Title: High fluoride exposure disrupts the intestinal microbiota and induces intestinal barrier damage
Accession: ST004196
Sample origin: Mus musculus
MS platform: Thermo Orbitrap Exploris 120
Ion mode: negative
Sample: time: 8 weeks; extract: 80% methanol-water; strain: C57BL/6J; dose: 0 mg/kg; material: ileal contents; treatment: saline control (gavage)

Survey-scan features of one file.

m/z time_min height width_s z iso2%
607.1291 4.95 1.5e6 2 1 -
88.8417 4.95 1.2e6 1 - -
487.3056 4.95 6.9e5 3 - -
523.1994 4.95 6.8e5 7 - -
297.6147 4.95 6.8e5 12 - -
629.3351 4.95 6.7e5 2 - -
536.2995 4.96 7.2e5 3 - -
449.2538 4.96 7.0e5 2 - -
935.5541 4.96 6.9e5 3 - -
557.2052 4.96 4.4e5 1 - -
315.2534 4.96 2.2e6 3 - -
406.2669 4.96 9.3e5 5 - -
88.9536 4.96 9.1e5 1 - -
87.0644 4.96 8.2e5 1 - -
835.5472 4.96 6.3e5 2 - -
117.0191 4.96 4.8e5 52 - -
441.2403 4.96 4.5e5 5 - -
469.2954 4.96 4.4e5 2 - -
797.5558 4.97 2.9e6 3 1 -
511.2726 4.97 1.3e6 7 1 -
499.3064 4.97 1.1e6 3 1 -
863.5334 4.97 1.0e6 3 1 -
371.1524 4.97 1.0e6 6 1 -
985.6494 4.97 1.0e6 2 - -
514.2879 4.97 8.7e5 24 - -
214.8588 4.97 8.4e5 5 - -
532.3016 4.97 7.7e5 5 - -
781.5604 4.97 7.6e5 2 1 -
277.7696 4.97 7.4e5 4 - -
478.2623 4.97 7.2e5 6 1 -
688.9085 4.97 7.2e5 2 2 -
478.2925 4.97 4.6e5 3 - -
541.2103 4.97 4.6e5 2 - -
509.2209 4.97 2.7e6 3 1 12
591.1350 4.97 1.7e6 2 1 15
492.7624 4.97 1.4e6 4 2 -
819.5512 4.97 1.1e6 2 1 84
661.2750 4.97 8.4e5 16 - -
327.2172 4.97 7.3e5 2 - -
279.7666 4.97 6.4e5 4 - -
87.1764 4.97 5.9e5 2 - -
218.8519 4.97 5.2e5 5 - -
484.7647 4.97 4.9e5 2 - -
524.2986 4.98 2.0e6 23 1 -
427.2611 4.98 2.0e6 2 1 35
217.8535 4.98 1.7e6 5 - -
596.3614 4.98 1.3e6 2 1 -
459.2719 4.98 9.0e5 3 - -
525.2510 4.98 6.8e5 5 - -
805.5594 4.98 5.5e5 2 1 -
311.2221 4.98 1.9e6 4 1 -
539.2152 4.98 1.1e6 3 - -
225.0612 4.98 6.0e5 53 - -
505.1888 4.98 5.2e5 3 1 -
493.7642 4.98 5.1e5 2 - -
467.2641 4.99 2.0e6 3 1 -
632.2999 4.99 9.3e5 3 1 17
596.3219 4.99 1.4e6 4 1 -
921.4836 4.99 1.2e6 3 1 23
863.6017 4.99 5.4e5 2 1 -
288.6189 5.00 2.3e6 18 2 -
552.3320 5.00 1.5e6 3 1 -
316.7783 5.00 8.3e5 3 1 -
419.2100 5.00 7.3e5 6 - -
316.6320 5.00 4.5e5 5 - -
544.2031 5.00 4.5e5 2 - -
472.3141 5.00 1.4e6 4 1 -
528.2707 5.00 1.3e6 8 - -
444.2783 5.00 8.7e5 2 1 -
571.2358 5.00 8.1e5 3 1 -
234.8194 5.00 7.9e5 4 - -
607.4202 5.00 6.5e5 10 - -
548.2311 5.01 1.0e6 3 1 -
295.6085 5.01 6.8e5 8 - -
486.2604 5.01 5.5e5 2 - -
501.3212 5.01 3.6e6 3 1 8
480.2417 5.01 9.0e5 6 1 -
601.2467 5.01 6.2e5 3 1 -
260.1082 5.01 4.8e5 18 - -
505.3163 5.02 1.2e6 2 1 -
305.1240 5.02 9.7e5 12 - -
462.3216 5.02 7.8e5 2 1 -
412.2098 5.02 5.6e5 2 - -
547.3244 5.02 4.7e5 7 - -
526.3206 5.03 1.6e6 3 1 -
449.1396 5.03 9.9e5 2 1 42
556.3393 5.03 8.1e5 1 - -
385.1908 5.03 7.7e5 2 - -
633.3997 5.03 6.7e5 3 1 -
387.1876 5.03 5.5e5 2 - -
192.9285 5.03 5.4e5 7 - -
598.2504 5.03 4.9e5 2 1 -
362.2902 5.03 3.7e6 2 1 -
517.3165 5.03 1.6e6 2 1 -
928.6501 5.03 1.5e6 2 1 23
724.5721 5.03 1.4e6 2 1 -
352.2613 5.03 1.2e6 2 1 29
481.3164 5.03 1.0e6 3 1 -
475.2669 5.03 1.5e6 9 - -
459.2951 5.03 8.5e5 2 1 -
891.4735 5.03 5.7e5 2 1 -
879.5954 5.03 4.9e5 3 - -
412.3060 5.04 5.0e5 2 - -
545.3142 5.04 3.3e6 9 1 -
555.2104 5.04 7.8e5 5 1 43
309.2064 5.04 4.5e5 7 - -
599.2303 5.05 1.1e6 4 - -
401.1632 5.05 6.7e5 7 - -
404.2468 5.05 5.5e5 6 - -
529.2834 5.05 3.3e6 12 1 -
374.1998 5.05 1.0e6 8 1 -
538.3516 5.05 7.6e5 3 1 -
946.6398 5.05 5.0e5 2 1 -
483.3112 5.05 4.5e5 2 - -
72.6973 5.05 4.4e5 2 - -
590.3242 5.06 2.8e6 3 1 33
907.5934 5.06 1.1e6 3 1 26
652.2801 5.06 6.4e5 2 1 -
622.3346 5.06 6.2e5 2 1 -
617.3431 5.06 6.1e5 2 1 -
700.2770 5.06 4.7e5 2 - -
485.3263 5.06 2.8e6 3 1 -
531.3313 5.06 1.5e6 2 1 -
389.2687 5.06 1.4e6 3 1 -
893.6146 5.06 6.2e5 2 1 -
937.5690 5.06 4.6e5 6 - -
351.1805 5.07 2.7e6 2 1 -
713.4624 5.07 1.5e6 2 1 16
851.5427 5.07 1.1e6 6 1 -
501.2877 5.07 7.5e5 9 1 -
425.2454 5.07 6.7e5 3 - -
944.6242 5.07 6.5e5 2 1 -
487.2470 5.07 5.6e5 3 - -
407.3260 5.07 5.0e5 3 - -
600.2338 5.07 4.8e5 3 - -
90.6194 5.07 4.6e5 5 - -
305.1751 5.07 3.1e6 3 1 -
797.5558 5.07 1.9e6 3 1 -
607.1293 5.08 8.3e5 5 1 18
853.5432 5.08 4.4e5 6 - -
795.5398 5.09 2.1e6 2 1 -
277.7696 5.09 1.2e6 4 - -
279.7664 5.09 9.9e5 4 1 41
868.5918 5.09 8.9e5 2 1 -
251.1318 5.09 8.4e5 10 - -
234.8194 5.09 5.6e5 6 - -
457.2951 5.09 5.2e5 3 - -
513.0877 5.09 2.7e6 2 1 16
701.4987 5.09 2.3e6 2 1 -
703.5135 5.09 1.4e6 2 1 -
387.2529 5.09 1.4e6 3 1 -
398.1998 5.09 8.4e5 8 1 -
743.5065 5.09 7.8e5 2 1 -
554.3178 5.09 7.4e5 3 - -
505.1891 5.09 5.2e5 2 1 -
487.1786 5.09 4.8e5 2 - -
818.5751 5.09 4.6e5 6 - -
80.2815 5.09 4.6e5 1 - -
411.1679 5.10 1.4e6 2 - -
423.2739 5.10 1.2e6 3 1 -
461.1681 5.10 1.2e6 3 1 42
80.1701 5.10 9.8e5 2 - -
434.3116 5.10 9.3e5 2 1 -
719.5085 5.10 7.6e5 3 1 -
396.1596 5.10 6.9e5 2 - -
779.5476 5.10 6.3e5 3 - -
78.3102 5.10 5.2e5 2 - -
729.4072 5.10 4.6e5 2 - -
241.7930 5.10 4.4e5 3 - -
381.2247 5.10 1.8e6 3 1 -
474.0791 5.10 1.3e6 3 1 92
376.2332 5.10 4.7e5 3 1 -
649.4648 5.10 4.5e5 2 - -
463.2877 5.10 4.4e5 11 - -
432.1368 5.10 1.2e6 3 1 42
749.5783 5.10 7.3e5 1 1 -
453.7384 5.10 6.1e5 3 2 -
207.9938 5.10 4.8e5 16 - -
293.1785 5.11 2.2e6 27 - -
384.2203 5.11 1.5e6 2 - -
483.2725 5.11 1.5e6 17 - -
879.5973 5.11 9.9e5 2 1 -
843.6189 5.11 6.9e5 1 1 -
594.2404 5.11 6.5e5 4 - -
438.1020 5.11 6.2e5 3 - -
484.1455 5.11 5.0e5 2 1 -
785.5561 5.11 1.1e6 2 1 -
483.3332 5.11 7.2e5 1 - -
471.3106 5.12 2.7e6 3 1 -
517.3164 5.12 2.5e6 3 1 -
467.3098 5.12 5.2e5 5 - -
384.2741 5.12 4.4e5 3 - -
705.5299 5.12 3.5e6 1 1 16
721.3642 5.12 1.7e6 2 1 -
447.3107 5.12 1.4e6 3 1 -
480.2781 5.12 1.1e6 11 - -
459.3329 5.12 1.0e6 2 1 -
462.3215 5.12 9.0e5 3 - -
385.2226 5.12 8.6e5 2 - -
465.3215 5.13 2.3e6 2 1 -
493.3160 5.13 6.2e5 5 - -
863.6035 5.13 5.2e5 2 1 -
539.2135 5.13 7.2e5 3 1 -
565.2486 5.13 6.6e5 2 1 -
129.0191 5.13 4.5e5 60 - -
427.2611 5.14 2.9e6 3 1 34
509.2209 5.14 1.2e6 3 1 -
857.6028 5.14 5.4e5 3 - -
459.2715 5.14 1.4e6 3 1 -
813.5895 5.15 9.8e5 2 1 -
745.4185 5.15 9.3e5 2 1 22
421.2950 5.15 2.9e6 3 1 -
524.2319 5.15 7.5e5 7 - -
457.2726 5.15 7.4e5 2 1 -
829.5822 5.15 7.4e5 2 1 22
781.5606 5.16 2.9e6 2 1 -
855.5969 5.16 1.3e6 2 1 -
375.1833 5.16 5.9e5 10 - -
563.2309 5.16 3.4e6 2 1 14
797.5562 5.16 2.3e6 2 1 -
779.5453 5.16 1.6e6 2 1 -
489.1942 5.16 1.5e6 2 1 -
871.5918 5.16 1.1e6 2 1 -
509.3111 5.16 9.6e5 3 1 -
499.2819 5.16 8.8e5 2 1 -
481.2802 5.16 6.6e5 4 - -
405.2638 5.17 2.2e6 3 1 -
277.7696 5.17 1.1e6 20 - -
885.4320 5.17 5.7e5 3 1 -
853.5826 5.17 5.0e5 2 1 -
227.1074 5.17 6.4e5 3 - -
560.2313 5.18 2.2e6 2 1 -
426.3216 5.18 1.2e6 3 1 -
526.2470 5.18 5.9e5 3 - -
116.9317 5.18 5.6e5 1 - -
513.2882 5.18 2.3e6 23 - -
473.3265 5.18 9.6e5 4 1 -
495.3319 5.19 9.7e5 3 1 -
479.3374 5.19 7.4e5 4 1 -
115.9205 5.19 3.6e6 2 1 -
487.3423 5.19 1.6e6 3 1 -
721.3643 5.19 1.1e6 3 1 16
589.2827 5.19 5.7e5 11 - -
445.2949 5.19 5.3e5 3 - -
411.3331 5.20 7.8e5 1 1 -
512.2984 5.21 2.9e6 3 - -
499.3059 5.21 2.3e6 3 1 -
421.1316 5.21 5.9e5 2 1 -
117.9284 5.21 3.4e6 1 - -
485.2906 5.21 2.4e6 3 1 -
485.3257 5.21 1.4e6 3 1 -
449.2535 5.22 6.8e5 3 1 -
483.2968 5.22 5.7e5 5 - -
505.3164 5.22 5.4e5 3 1 -
281.2481 5.23 7.9e5 15 - -
653.3894 5.23 7.9e5 3 1 -
489.1943 5.23 7.5e5 2 - -
779.5458 5.23 5.4e5 2 1 -
91.0035 5.24 3.3e6 1 - -
632.2986 5.24 9.5e5 2 1 30
714.2578 5.24 6.8e5 3 1 -
631.3480 5.24 5.9e5 3 1 -
115.9205 5.24 3.5e6 2 - -
239.1285 5.24 1.1e6 2 1 -
353.2325 5.24 5.2e5 2 1 -
407.3265 5.24 4.6e5 2 1 -
482.2938 5.25 1.6e6 9 - -
562.3144 5.25 6.9e5 3 1 -
429.1784 5.25 6.3e5 11 - -
91.0035 5.25 3.2e6 1 - -
349.2142 5.25 1.1e6 4 1 28
205.8393 5.25 7.9e5 12 - -
374.2903 5.25 7.6e5 2 1 -
487.3062 5.25 7.0e5 3 1 -
443.0925 5.25 4.8e5 10 - -
400.1470 5.25 3.3e6 14 1 -
438.2620 5.25 2.8e6 3 1 -
444.0862 5.25 1.9e6 11 - -
207.8364 5.25 8.9e5 11 - -
660.1670 5.25 7.9e5 7 1 -
446.0830 5.25 6.1e5 11 - -
413.1629 5.25 6.1e5 5 1 -
192.9285 5.26 8.1e5 17 - -
646.4260 5.26 4.7e5 13 - -
468.2361 5.26 4.6e5 6 - -
115.9205 5.27 3.7e6 3 - -
531.3317 5.27 1.2e6 3 1 -
442.0894 5.27 2.2e6 11 - -
458.2864 5.27 1.6e6 3 1 -
402.1436 5.27 1.1e6 13 - -
194.0819 5.28 2.3e6 2 1 -
311.1859 5.28 5.4e5 3 - -
437.3489 5.28 2.4e6 2 1 -
199.8507 5.28 7.3e5 17 - -
331.1909 5.29 1.8e6 2 1 -
325.1836 5.29 9.4e5 32 - -
529.3164 5.29 2.7e6 3 1 -
583.2361 5.29 6.3e5 2 1 -
91.0035 5.30 3.3e6 6 - -
639.4104 5.30 3.3e6 2 1 10
485.2911 5.30 7.5e5 3 1 -
536.3376 5.30 6.6e5 3 - -
388.3059 5.31 2.3e6 2 1 -
378.2772 5.31 2.2e6 2 1 31
460.3061 5.32 2.0e6 2 1 -
385.2586 5.32 9.6e5 2 1 -
468.3322 5.32 1.4e6 2 1 -
266.1029 5.32 5.2e5 3 - -
507.2048 5.32 4.5e5 4 1 -
300.1236 5.33 1.0e6 2 1 -
455.2463 5.33 9.9e5 15 - -
457.2568 5.33 6.6e5 4 - -
489.1943 5.33 6.3e5 4 1 -
329.2327 5.33 5.2e5 4 1 -
425.2455 5.33 1.0e6 4 1 28
779.5455 5.33 7.0e5 2 1 23
347.1986 5.33 5.9e5 8 1 38
80.3758 5.33 4.5e5 1 - -
538.3183 5.34 3.5e6 12 - -
361.2374 5.34 5.9e5 2 1 -
538.1866 5.34 1.3e6 3 1 12
411.1473 5.34 5.5e5 4 1 -
469.2952 5.35 3.3e6 2 1 -
795.3099 5.35 2.9e6 3 1 16
713.3509 5.35 1.7e6 3 1 40
80.3762 5.35 9.2e5 2 - -
569.2204 5.35 5.4e5 3 1 -
383.3274 5.36 5.4e5 2 1 -
91.0035 5.37 3.5e6 3 - -
279.1597 5.37 1.4e6 4 1 -
234.8195 5.37 6.3e5 17 - -
434.2420 5.37 5.1e5 2 - -
412.2808 5.37 4.4e5 2 - -
498.1905 5.38 1.7e6 2 1 8
495.2957 5.38 1.8e6 3 1 44
449.2900 5.38 1.2e6 2 1 -
410.1758 5.38 1.0e6 12 - -
335.2222 5.38 6.9e5 3 1 -
316.7784 5.38 5.9e5 17 1 -
359.2218 5.39 7.7e5 3 1 -
190.9281 5.39 5.9e5 15 - -
578.3264 5.39 2.1e6 2 1 -
492.2781 5.39 9.6e5 19 - -
249.1492 5.39 5.4e5 2 - -
476.2778 5.40 1.3e6 3 - -
495.3316 5.40 1.0e6 3 1 -
449.3264 5.40 1.0e6 2 1 -
640.4140 5.40 4.6e5 3 - -
415.2629 5.40 5.5e5 2 - -
315.2535 5.40 1.3e6 3 1 -
339.1656 5.40 1.1e6 2 1 -
440.2676 5.40 5.0e5 2 - -
309.2065 5.40 4.7e5 3 - -
367.2119 5.40 4.6e5 2 - -
564.3300 5.41 2.4e6 2 1 7
659.4204 5.41 4.4e5 2 - -
469.2950 5.41 1.2e6 3 1 -
539.2152 5.42 1.1e6 4 - -
447.3107 5.42 9.9e5 3 1 -
285.2066 5.42 9.2e5 3 1 -
442.2914 5.42 8.3e5 3 1 -
526.3142 5.42 2.5e6 3 1 -
830.5535 5.42 2.0e6 2 1 12
493.3158 5.42 8.4e5 3 1 -
537.2148 5.42 6.3e5 4 1 -
101.9335 5.43 3.0e6 28 - -
509.2205 5.43 2.7e6 3 1 9
293.2116 5.43 1.8e6 5 - -
265.1474 5.43 9.4e5 13 - -
872.6000 5.43 8.3e5 3 1 -
474.2621 5.43 8.1e5 9 1 -
492.7626 5.43 7.5e5 3 2 -
839.6016 5.43 5.7e5 3 1 -
861.5883 5.43 5.4e5 2 1 -
867.5054 5.43 4.4e5 4 - -
857.5954 5.43 1.6e6 3 1 19
907.5951 5.43 1.6e6 3 1 22
489.2148 5.43 1.0e6 2 1 -
713.3509 5.43 1.0e6 3 1 39
554.1234 5.43 9.5e5 4 1 -
883.5006 5.43 9.2e5 3 1 71
87.2878 5.43 7.7e5 2 - -
688.9092 5.43 4.5e5 2 2 -
427.2611 5.44 3.6e6 3 1 31
87.1763 5.44 3.1e6 2 - -
819.5530 5.44 1.9e6 3 1 50
795.3099 5.44 1.6e6 3 1 25
524.2769 5.44 1.6e6 3 1 -
784.5429 5.44 1.5e6 2 - -
87.0629 5.44 8.2e5 3 - -
477.3033 5.44 4.7e5 38 - -
916.5704 5.44 4.7e5 2 1 -
591.1349 5.44 1.8e6 3 - -
799.5711 5.44 1.2e6 3 1 17
506.2571 5.44 9.2e5 10 - -
863.6019 5.44 4.7e5 3 1 -
91.0035 5.45 3.2e6 4 - -
781.5602 5.45 1.3e6 2 1 -
592.1370 5.45 1.2e6 3 1 -
552.1264 5.45 9.8e5 4 1 -
